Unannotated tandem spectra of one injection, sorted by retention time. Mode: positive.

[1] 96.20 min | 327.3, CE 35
|m/e|norm. int.|
|:-:|:-:|
|129.1|40|
|228.2|47|
|250.2|63|
|282.3|62|
|309.5|133|
|310.2|999|

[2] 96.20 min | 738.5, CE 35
|m/e|norm. int.|
|:-:|:-:|
|598.4|764|
|599.5|999|

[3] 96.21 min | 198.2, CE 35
|m/e|norm. int.|
|:-:|:-:|
|68.9|379|
|70.9|190|
|71.9|135|
|79.0|216|
|80.9|518|
|83.0|999|
|85.9|219|
|93.0|359|
|94.9|501|
|96.9|896|
|100.0|288|
|106.9|602|
|109.0|205|
|110.9|436|
|114.0|369|
|121.0|607|
|124.9|150|
|128.0|294|
|135.0|139|
|138.8|124|
|163.2|128|
|180.1|223|

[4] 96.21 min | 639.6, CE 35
|m/e|norm. int.|
|:-:|:-:|
|247.0|87|
|327.3|77|
|333.4|336|
|341.2|115|
|360.4|97|
|369.3|183|
|370.7|147|
|371.4|294|
|387.3|352|
|388.3|227|
|389.3|717|
|390.3|367|
|407.0|232|
|408.0|233|
|492.3|91|
|550.0|76|
|583.4|101|
|611.5|271|
|612.5|270|
|621.5|361|
|622.6|999|
|623.6|75|

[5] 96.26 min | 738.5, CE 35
|m/e|norm. int.|
|:-:|:-:|
|597.5|999|

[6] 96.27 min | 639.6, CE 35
|m/e|norm. int.|
|:-:|:-:|
|219.2|96|
|283.3|110|
|333.4|154|
|369.3|135|
|370.2|123|
|371.3|277|
|372.3|137|
|374.3|114|
|387.2|204|
|388.1|271|
|389.3|487|
|390.3|563|
|406.8|460|
|408.0|404|
|415.5|140|
|468.3|101|
|605.3|274|
|611.6|282|
|612.6|510|
|621.5|349|
|622.4|999|
|623.6|241|

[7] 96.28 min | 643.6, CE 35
|m/e|norm. int.|
|:-:|:-:|
|255.3|44|
|283.2|47|
|326.3|46|
|441.3|52|
|459.3|999|
|521.8|43|
|539.3|41|
|601.7|48|
|626.2|272|
|627.3|84|

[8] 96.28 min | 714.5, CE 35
|m/e|norm. int.|
|:-:|:-:|
|573.5|999|
|655.7|52|
|695.6|55|
|696.5|50|
|697.4|51|

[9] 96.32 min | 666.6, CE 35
|m/e|norm. int.|
|:-:|:-:|
|272.0|170|
|311.0|229|
|331.2|93|
|364.0|131|
|421.5|113|
|434.5|185|
|452.4|127|
|466.3|347|
|483.3|341|
|484.4|906|
|496.4|93|
|520.6|93|
|554.1|183|
|565.5|90|
|575.7|103|
|608.4|126|
|613.0|147|
|620.4|104|
|621.4|109|
|631.3|144|
|648.5|999|
|649.3|353|

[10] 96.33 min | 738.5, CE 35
|m/e|norm. int.|
|:-:|:-:|
|597.6|999|

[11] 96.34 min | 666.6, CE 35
|m/e|norm. int.|
|:-:|:-:|
|215.1|216|
|283.3|176|
|311.1|143|
|394.2|358|
|404.8|141|
|435.8|177|
|485.5|138|
|504.7|137|
|577.9|140|
|585.4|157|
|598.5|159|
|608.4|537|
|615.4|223|
|616.9|203|
|622.5|413|
|625.3|161|
|632.4|402|
|633.1|316|
|633.8|137|
|649.9|545|
|650.8|999|
|651.6|610|

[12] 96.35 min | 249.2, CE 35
|m/e|norm. int.|
|:-:|:-:|
|94.8|51|
|100.9|68|
|114.9|297|
|116.9|121|
|122.9|82|
|172.9|999|
|175.0|124|
|189.1|76|
|190.9|79|
|193.2|85|
|203.0|50|
|207.2|108|
|213.1|47|
|225.7|46|
|231.0|385|

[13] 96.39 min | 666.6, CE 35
|m/e|norm. int.|
|:-:|:-:|
|304.5|90|
|311.4|224|
|337.6|134|
|352.1|143|
|357.3|101|
|420.8|85|
|434.4|231|
|465.5|104|
|466.5|388|
|483.3|305|
|484.3|853|
|536.3|86|
|542.6|89|
|606.7|163|
|617.0|221|
|620.8|106|
|630.9|573|
|634.2|103|
|647.7|176|
|648.5|999|
|649.4|93|
|650.5|199|

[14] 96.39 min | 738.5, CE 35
|m/e|norm. int.|
|:-:|:-:|
|597.6|999|

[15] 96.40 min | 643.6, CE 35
|m/e|norm. int.|
|:-:|:-:|
|249.4|96|
|269.2|82|
|277.3|115|
|295.4|84|
|323.3|91|
|325.3|84|
|335.3|584|
|336.5|141|
|371.1|165|
|409.8|124|
|471.2|176|
|495.0|171|
|555.4|91|
|565.5|93|
|576.8|77|
|585.0|87|
|595.5|146|
|599.4|102|
|607.5|97|
|625.3|999|
|626.1|182|
|643.7|75|

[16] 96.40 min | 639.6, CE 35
|m/e|norm. int.|
|:-:|:-:|
|187.1|47|
|205.1|80|
|221.2|50|
|270.3|46|
|333.4|50|
|369.2|93|
|371.4|172|
|373.3|67|
|387.2|269|
|388.4|76|
|389.3|695|
|395.2|45|
|406.9|623|
|493.2|54|
|509.4|85|
|540.5|83|
|551.3|56|
|565.2|47|
|579.3|54|
|593.5|58|
|611.5|326|
|621.4|999|

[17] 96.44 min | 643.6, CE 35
|m/e|norm. int.|
|:-:|:-:|
|308.4|164|
|335.4|999|
|336.8|273|
|339.0|130|
|343.5|72|
|357.4|76|
|372.1|125|
|379.3|110|
|391.3|115|
|399.1|105|
|439.5|94|
|513.5|75|
|514.6|93|
|525.3|215|
|527.2|70|
|545.7|78|
|555.5|84|
|569.5|199|
|597.3|142|
|607.4|188|
|625.5|828|
|626.7|92|

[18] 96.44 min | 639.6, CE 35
|m/e|norm. int.|
|:-:|:-:|
|205.0|136|
|249.4|95|
|305.2|95|
|319.5|59|
|331.3|51|
|369.2|72|
|371.2|281|
|373.2|51|
|387.2|228|
|389.3|999|
|406.8|608|
|419.3|72|
|429.8|55|
|441.3|61|
|551.2|54|
|583.2|52|
|595.2|53|
|603.5|77|
|607.3|94|
|611.5|295|
|621.5|998|
|622.5|70|

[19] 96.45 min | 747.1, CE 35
|m/e|norm. int.|
|:-:|:-:|
|214.8|90|
|381.1|99|
|398.2|91|
|425.3|91|
|426.1|85|
|431.4|93|
|467.3|97|
|525.3|106|
|548.8|116|
|559.6|121|
|605.5|98|
|612.8|103|
|617.8|93|
|628.4|90|
|637.0|107|
|644.2|115|
|649.2|89|
|687.0|254|
|701.5|88|
|711.1|151|
|728.5|999|
|729.6|481|

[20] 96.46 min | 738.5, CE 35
|m/e|norm. int.|
|:-:|:-:|
|597.5|999|
|598.5|557|

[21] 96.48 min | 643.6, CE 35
|m/e|norm. int.|
|:-:|:-:|
|237.1|96|
|249.3|89|
|289.8|69|
|308.4|109|
|335.4|542|
|336.5|117|
|441.5|78|
|455.4|153|
|463.0|90|
|483.3|129|
|513.3|132|
|555.2|154|
|557.2|75|
|563.3|81|
|569.5|194|
|583.7|147|
|585.4|142|
|599.5|69|
|608.2|125|
|623.0|87|
|625.3|999|
|626.4|156|

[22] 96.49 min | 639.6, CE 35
|m/e|norm. int.|
|:-:|:-:|
|205.1|59|
|227.1|62|
|291.2|69|
|311.4|141|
|333.6|85|
|341.1|89|
|359.1|83|
|369.3|146|
|371.1|225|
|387.2|337|
|388.3|87|
|389.2|929|
|391.1|124|
|407.1|366|
|419.2|61|
|425.2|101|
|467.3|62|
|509.3|129|
|551.5|84|
|611.5|356|
|621.0|134|
|621.6|999|

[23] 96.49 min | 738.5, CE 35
|m/e|norm. int.|
|:-:|:-:|
|598.0|169|
|598.6|567|
|599.5|999|
|721.6|46|
|722.7|41|

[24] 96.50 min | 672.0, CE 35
|m/e|norm. int.|
|:-:|:-:|
|251.2|75|
|265.0|75|
|406.4|78|
|407.3|62|
|417.1|69|
|419.1|107|
|461.3|64|
|466.3|104|
|483.1|77|
|495.5|72|
|503.3|87|
|510.3|67|
|567.2|99|
|583.3|68|
|597.5|97|
|611.6|96|
|613.4|137|
|625.5|112|
|635.7|76|
|653.4|999|
|654.1|138|
|654.7|115|

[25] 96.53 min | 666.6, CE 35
|m/e|norm. int.|
|:-:|:-:|
|240.2|77|
|249.1|84|
|297.2|100|
|321.2|86|
|341.1|90|
|367.3|101|
|377.4|84|
|403.5|80|
|415.4|80|
|425.3|79|
|455.2|118|
|457.3|77|
|477.2|130|
|549.6|80|
|579.4|156|
|588.9|81|
|593.3|133|
|607.4|150|
|631.5|133|
|648.9|175|
|649.5|999|
|650.4|115|

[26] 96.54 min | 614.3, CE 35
|m/e|norm. int.|
|:-:|:-:|
|180.3|121|
|305.3|110|
|307.6|378|
|309.2|102|
|311.7|101|
|329.4|146|
|351.4|93|
|359.3|110|
|381.4|103|
|415.3|124|
|465.4|200|
|484.4|92|
|487.2|118|
|561.3|97|
|565.2|242|
|570.1|93|
|572.2|254|
|573.2|112|
|586.2|110|
|595.4|359|
|596.8|999|
|597.6|220|

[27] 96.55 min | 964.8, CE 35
|m/e|norm. int.|
|:-:|:-:|
|307.1|246|
|340.3|145|
|369.4|303|
|412.6|492|
|432.3|173|
|491.3|135|
|566.3|135|
|576.1|237|
|611.2|140|
|618.3|420|
|625.4|189|
|651.6|145|
|685.7|249|
|701.8|144|
|732.2|218|
|739.9|258|
|844.7|241|
|886.8|325|
|897.5|231|
|918.9|729|
|929.9|331|
|946.6|999|

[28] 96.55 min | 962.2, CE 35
|m/e|norm. int.|
|:-:|:-:|
|369.3|564|
|478.3|539|
|507.6|445|
|528.5|544|
|546.5|403|
|593.5|398|
|633.7|428|
|688.7|404|
|699.2|838|
|712.0|517|
|745.5|453|
|753.7|534|
|773.4|711|
|845.6|424|
|888.6|419|
|899.7|546|
|903.7|508|
|913.1|895|
|927.3|715|
|928.2|618|
|943.5|999|
|952.8|785|

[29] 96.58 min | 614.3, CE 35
|m/e|norm. int.|
|:-:|:-:|
|191.3|254|
|225.0|201|
|352.2|276|
|356.0|261|
|390.3|229|
|403.6|205|
|415.3|362|
|425.2|201|
|514.5|273|
|525.4|251|
|533.5|352|
|536.3|239|
|553.1|259|
|555.2|202|
|565.3|245|
|567.7|252|
|568.5|208|
|572.4|741|
|578.9|350|
|595.6|880|
|596.7|930|
|597.4|999|

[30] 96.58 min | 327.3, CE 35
|m/e|norm. int.|
|:-:|:-:|
|143.0|44|
|214.1|49|
|250.2|66|
|282.3|60|
|292.2|66|
|309.3|90|
|310.2|999|

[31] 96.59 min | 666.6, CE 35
|m/e|norm. int.|
|:-:|:-:|
|239.1|102|
|269.2|156|
|296.8|87|
|324.2|137|
|336.4|138|
|358.2|92|
|388.3|91|
|389.4|151|
|407.2|177|
|430.3|136|
|462.3|159|
|464.4|118|
|578.3|96|
|601.3|92|
|615.4|115|
|616.8|118|
|623.2|95|
|625.5|112|
|627.0|138|
|632.7|178|
|650.0|354|
|650.6|999|

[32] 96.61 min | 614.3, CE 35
|m/e|norm. int.|
|:-:|:-:|
|193.3|150|
|227.0|156|
|265.1|169|
|307.4|487|
|327.4|198|
|334.1|202|
|361.5|164|
|391.4|221|
|407.3|132|
|415.4|306|
|467.1|140|
|473.5|151|
|524.1|359|
|529.7|169|
|550.3|153|
|568.4|173|
|572.3|231|
|573.1|170|
|578.2|165|
|595.6|199|
|596.5|556|
|597.4|999|

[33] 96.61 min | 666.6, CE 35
|m/e|norm. int.|
|:-:|:-:|
|281.3|68|
|293.3|122|
|307.2|94|
|311.3|65|
|347.3|67|
|366.4|59|
|379.3|74|
|407.0|99|
|467.4|61|
|477.4|60|
|511.2|65|
|516.6|62|
|537.3|69|
|551.4|124|
|607.6|102|
|614.2|63|
|621.8|158|
|623.3|84|
|625.8|81|
|631.4|182|
|649.6|999|
|650.5|92|

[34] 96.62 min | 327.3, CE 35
|m/e|norm. int.|
|:-:|:-:|
|214.1|46|
|228.1|49|
|250.3|55|
|282.2|64|
|292.3|48|
|310.2|999|

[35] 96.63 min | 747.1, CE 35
|m/e|norm. int.|
|:-:|:-:|
|269.1|128|
|383.0|133|
|427.2|145|
|479.3|163|
|485.6|198|
|505.5|123|
|529.4|138|
|545.6|124|
|614.5|149|
|617.5|193|
|625.4|125|
|626.8|119|
|643.0|178|
|652.1|125|
|685.5|225|
|697.2|152|
|701.7|164|
|703.5|129|
|710.2|181|
|711.1|339|
|728.3|999|
|729.1|354|

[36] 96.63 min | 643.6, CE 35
|m/e|norm. int.|
|:-:|:-:|
|327.2|41|
|336.3|63|
|433.5|45|
|459.2|999|
|541.6|42|
|581.5|51|
|595.2|47|
|608.2|57|
|626.4|88|
|627.3|170|

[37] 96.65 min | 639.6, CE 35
|m/e|norm. int.|
|:-:|:-:|
|204.9|125|
|219.0|122|
|333.4|150|
|369.2|210|
|370.6|122|
|371.4|240|
|372.3|106|
|373.4|108|
|387.3|201|
|388.3|336|
|389.3|826|
|390.4|671|
|406.8|482|
|407.8|244|
|591.4|171|
|594.8|170|
|605.1|186|
|611.5|179|
|612.5|209|
|621.4|450|
|622.5|999|
|623.4|145|

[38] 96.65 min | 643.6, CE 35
|m/e|norm. int.|
|:-:|:-:|
|221.2|52|
|264.9|42|
|335.4|107|
|336.4|141|
|372.3|49|
|385.1|47|
|441.4|52|
|459.3|999|
|498.7|40|
|559.5|56|
|608.3|45|
|609.3|79|
|626.4|203|
|627.3|195|

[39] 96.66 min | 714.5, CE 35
|m/e|norm. int.|
|:-:|:-:|
|573.0|64|
|573.6|999|
|679.1|56|
|695.6|42|
|697.6|66|
|698.7|50|

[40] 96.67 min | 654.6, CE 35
|m/e|norm. int.|
|:-:|:-:|
|201.0|77|
|374.2|42|
|402.4|43|
|404.4|53|
|594.4|43|
|636.6|999|
|637.5|54|

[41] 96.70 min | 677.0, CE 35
|m/e|norm. int.|
|:-:|:-:|
|253.1|177|
|349.2|310|
|375.2|186|
|397.4|184|
|413.5|182|
|437.4|224|
|473.5|199|
|517.4|182|
|566.7|306|
|590.0|243|
|603.2|167|
|616.5|303|
|619.3|272|
|623.4|430|
|626.9|214|
|640.6|375|
|641.2|330|
|645.1|207|
|658.0|999|
|658.6|737|
|659.6|707|
|676.7|182|

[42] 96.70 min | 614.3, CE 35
|m/e|norm. int.|
|:-:|:-:|
|180.2|106|
|213.3|126|
|240.2|166|
|265.1|163|
|307.5|200|
|308.5|155|
|335.6|173|
|352.2|245|
|389.1|155|
|415.3|448|
|447.1|191|
|505.4|214|
|509.4|181|
|530.3|110|
|551.6|105|
|568.4|135|
|572.3|716|
|573.3|217|
|578.6|217|
|595.2|245|
|596.5|914|
|597.4|999|

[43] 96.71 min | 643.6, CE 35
|m/e|norm. int.|
|:-:|:-:|
|207.1|52|
|233.2|44|
|371.2|51|
|459.2|999|
|582.9|57|
|586.6|45|
|591.1|43|
|594.9|84|
|608.9|62|
|609.9|42|
|626.5|303|
|627.2|188|

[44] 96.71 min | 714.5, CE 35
|m/e|norm. int.|
|:-:|:-:|
|573.6|999|
|696.5|85|

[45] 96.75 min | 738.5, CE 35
|m/e|norm. int.|
|:-:|:-:|
|597.5|999|

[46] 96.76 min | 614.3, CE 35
|m/e|norm. int.|
|:-:|:-:|
|177.0|102|
|306.3|89|
|307.5|86|
|309.2|89|
|345.1|123|
|353.4|110|
|415.1|437|
|484.6|100|
|511.1|80|
|523.2|206|
|536.6|105|
|539.0|97|
|556.5|94|
|565.3|198|
|568.4|183|
|570.9|75|
|572.2|276|
|573.4|82|
|579.3|173|
|595.5|352|
|596.5|999|
|597.4|925|

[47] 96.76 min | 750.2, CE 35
|m/e|norm. int.|
|:-:|:-:|
|347.2|140|
|361.1|132|
|424.4|174|
|445.5|134|
|446.4|190|
|452.8|124|
|505.8|122|
|518.6|128|
|578.2|169|
|585.8|128|
|636.6|124|
|642.1|184|
|662.8|124|
|687.0|165|
|689.4|262|
|714.4|175|
|718.0|176|
|719.2|202|
|721.1|155|
|731.4|999|
|732.2|222|
|732.8|189|

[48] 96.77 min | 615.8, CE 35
|m/e|norm. int.|
|:-:|:-:|
|305.3|93|
|308.2|111|
|309.2|163|
|327.1|94|
|351.2|122|
|367.3|164|
|483.1|123|
|503.4|96|
|505.3|91|
|511.5|99|
|527.4|105|
|555.1|114|
|562.0|138|
|566.0|207|
|569.6|185|
|572.0|213|
|573.3|161|
|574.3|161|
|579.4|210|
|597.4|894|
|598.4|999|
|599.9|94|

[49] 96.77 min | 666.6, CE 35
|m/e|norm. int.|
|:-:|:-:|
|239.9|101|
|280.2|96|
|371.3|115|
|418.5|116|
|440.5|133|
|445.4|116|
|458.6|105|
|480.5|124|
|553.3|97|
|594.1|90|
|597.3|92|
|601.4|98|
|607.7|102|
|608.4|204|
|610.3|106|
|619.7|93|
|624.7|138|
|632.4|298|
|633.2|334|
|649.8|279|
|650.5|999|
|651.7|174|

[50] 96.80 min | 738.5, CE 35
|m/e|norm. int.|
|:-:|:-:|
|597.0|69|
|597.6|999|

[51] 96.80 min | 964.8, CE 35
|m/e|norm. int.|
|:-:|:-:|
|349.8|634|
|431.2|461|
|457.1|419|
|468.9|402|
|476.7|119|
|486.3|153|
|543.6|235|
|584.8|94|
|612.9|463|
|620.4|354|
|631.1|228|
|653.3|258|
|659.3|568|
|708.2|294|
|711.0|237|
|834.5|236|
|841.6|368|
|878.3|410|
|930.6|473|
|932.6|337|
|941.6|272|
|947.0|999|

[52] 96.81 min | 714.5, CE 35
|m/e|norm. int.|
|:-:|:-:|
|573.6|999|
|696.5|66|
|697.6|64|

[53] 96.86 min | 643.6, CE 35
|m/e|norm. int.|
|:-:|:-:|
|249.1|109|
|283.4|147|
|335.5|573|
|336.5|76|
|353.2|81|
|365.2|106|
|371.1|79|
|423.4|93|
|444.4|96|
|453.2|97|
|455.1|93|
|536.4|88|
|548.5|76|
|555.4|90|
|597.2|79|
|607.6|368|
|608.5|105|
|609.6|182|
|611.9|127|
|625.4|999|
|626.6|160|
|627.6|89|

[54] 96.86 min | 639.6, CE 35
|m/e|norm. int.|
|:-:|:-:|
|187.1|111|
|204.9|86|
|305.2|63|
|335.3|70|
|341.4|62|
|349.0|69|
|369.4|294|
|371.4|166|
|373.4|91|
|387.2|379|
|389.2|978|
|404.9|89|
|406.4|203|
|407.2|425|
|451.1|55|
|453.3|59|
|551.4|84|
|579.5|74|
|603.7|60|
|611.6|361|
|621.5|999|
|622.6|55|

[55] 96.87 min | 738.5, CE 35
|m/e|norm. int.|
|:-:|:-:|
|597.5|999|

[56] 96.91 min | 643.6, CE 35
|m/e|norm. int.|
|:-:|:-:|
|220.8|78|
|237.0|58|
|295.1|58|
|305.4|68|
|335.5|742|
|336.4|172|
|355.0|129|
|367.3|155|
|380.3|56|
|415.2|75|
|455.5|88|
|469.4|61|
|473.0|52|
|536.9|94|
|541.6|74|
|548.5|62|
|555.1|117|
|585.4|96|
|591.1|61|
|607.6|108|
|608.4|79|
|625.5|999|

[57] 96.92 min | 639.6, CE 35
|m/e|norm. int.|
|:-:|:-:|
|202.9|54|
|204.9|86|
|217.3|50|
|279.2|83|
|313.2|55|
|319.2|74|
|369.4|136|
|371.3|266|
|387.2|433|
|389.3|924|
|406.2|56|
|407.0|531|
|424.9|60|
|449.3|56|
|565.4|98|
|579.3|74|
|603.6|80|
|605.5|51|
|607.2|64|
|611.6|276|
|621.4|999|
|622.5|53|

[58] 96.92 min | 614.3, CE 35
|m/e|norm. int.|
|:-:|:-:|
|307.3|94|
|351.7|70|
|352.3|104|
|400.9|74|
|407.4|60|
|415.1|326|
|429.2|77|
|450.7|73|
|454.1|63|
|463.4|63|
|491.0|61|
|509.4|84|
|512.5|75|
|553.4|113|
|571.5|85|
|573.1|124|
|578.1|84|
|579.0|69|
|581.6|65|
|595.4|226|
|596.4|216|
|597.4|999|

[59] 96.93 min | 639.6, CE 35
|m/e|norm. int.|
|:-:|:-:|
|205.0|164|
|282.2|120|
|358.6|126|
|369.3|281|
|370.3|249|
|371.3|190|
|372.4|129|
|387.4|203|
|388.4|302|
|389.3|701|
|390.3|399|
|406.9|629|
|407.7|451|
|408.3|120|
|552.2|132|
|591.3|172|
|605.2|293|
|611.5|290|
|612.5|248|
|621.7|900|
|622.6|999|
|623.4|128|

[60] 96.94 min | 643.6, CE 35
|m/e|norm. int.|
|:-:|:-:|
|283.2|137|
|308.5|128|
|325.1|148|
|335.3|999|
|336.5|203|
|355.0|248|
|371.3|187|
|381.3|150|
|395.2|149|
|415.4|182|
|445.1|122|
|455.2|120|
|457.4|171|
|495.4|140|
|513.4|135|
|549.5|160|
|569.4|168|
|585.7|140|
|598.2|165|
|607.9|349|
|625.4|760|
|626.2|214|

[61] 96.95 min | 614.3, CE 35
|m/e|norm. int.|
|:-:|:-:|
|211.2|88|
|220.9|177|
|270.9|82|
|284.3|79|
|305.6|136|
|307.3|175|
|311.3|77|
|315.3|77|
|334.2|116|
|345.2|75|
|352.0|73|
|397.3|71|
|415.3|335|
|505.6|116|
|547.6|109|
|554.1|162|
|564.9|93|
|567.4|119|
|572.4|91|
|595.6|500|
|596.7|619|
|597.5|999|

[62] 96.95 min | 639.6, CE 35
|m/e|norm. int.|
|:-:|:-:|
|205.1|73|
|219.0|42|
|359.3|41|
|369.3|125|
|371.2|204|
|387.2|298|
|388.7|99|
|389.4|734|
|406.8|560|
|479.6|49|
|563.2|96|
|590.9|43|
|603.3|64|
|611.5|143|
|621.4|999|

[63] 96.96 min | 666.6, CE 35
|m/e|norm. int.|
|:-:|:-:|
|233.1|88|
|255.0|90|
|311.4|112|
|344.2|80|
|381.4|131|
|387.3|99|
|418.3|87|
|423.1|103|
|425.9|83|
|463.2|113|
|503.0|123|
|507.4|79|
|515.4|83|
|555.5|92|
|601.7|112|
|615.3|142|
|619.5|224|
|622.2|166|
|632.4|157|
|633.1|212|
|650.4|999|
|651.5|259|

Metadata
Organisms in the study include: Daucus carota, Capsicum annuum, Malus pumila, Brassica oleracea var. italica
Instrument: LTQ-FT (Thermo Fisher Scientific)
Sample: organism: Malus pumila; isolate: KDRI2022_SE62_KP001; tissue: fruit
Dataset: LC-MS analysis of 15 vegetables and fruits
